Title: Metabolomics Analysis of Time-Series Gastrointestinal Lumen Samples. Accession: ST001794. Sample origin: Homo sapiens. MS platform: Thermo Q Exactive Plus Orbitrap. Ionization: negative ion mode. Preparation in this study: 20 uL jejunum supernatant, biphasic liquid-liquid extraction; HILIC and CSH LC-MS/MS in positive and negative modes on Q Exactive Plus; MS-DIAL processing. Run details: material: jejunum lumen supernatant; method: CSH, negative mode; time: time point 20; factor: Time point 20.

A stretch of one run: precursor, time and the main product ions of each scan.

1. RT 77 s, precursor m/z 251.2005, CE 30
++++ over 60%	251.200
+ up to 5%	201.175 161.852

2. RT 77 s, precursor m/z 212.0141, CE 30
++++ over 60%	148.111
+++ 25 to 60%	146.096 141.000 92.049
++ 5 to 25%	156.011 136.042 134.026

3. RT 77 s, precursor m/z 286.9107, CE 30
++++ over 60%	232.923
++ 5 to 25%	214.913

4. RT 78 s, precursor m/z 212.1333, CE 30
++++ over 60%	148.111
+++ 25 to 60%	146.096 141.000 92.049
++ 5 to 25%	136.042 156.011 134.026

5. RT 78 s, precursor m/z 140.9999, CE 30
++++ over 60%	82.618 89.077 75.066 121.574

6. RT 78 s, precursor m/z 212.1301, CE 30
++++ over 60%	148.111
+++ 25 to 60%	146.096 92.049 141.000 136.042
++ 5 to 25%	156.011

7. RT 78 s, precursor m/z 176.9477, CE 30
++++ over 60%	156.941
++ 5 to 25%	176.947 158.937 94.979

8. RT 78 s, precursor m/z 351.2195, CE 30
++++ over 60%	351.219
++ 5 to 25%	96.958
+ up to 5%	201.411 97.328 123.525 228.959 158.221 178.722 113.226

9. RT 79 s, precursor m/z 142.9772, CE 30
++++ over 60%	142.978
+++ 25 to 60%	113.880

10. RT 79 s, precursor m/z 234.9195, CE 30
++++ over 60%	234.919
+++ 25 to 60%	216.909
++ 5 to 25%	214.913
+ up to 5%	174.953 203.015 104.909 198.941

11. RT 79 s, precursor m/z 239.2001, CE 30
++++ over 60%	239.200
+ up to 5%	198.815 223.027 218.904 155.109

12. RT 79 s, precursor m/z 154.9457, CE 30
++++ over 60%	154.946
+ up to 5%	72.991 129.904
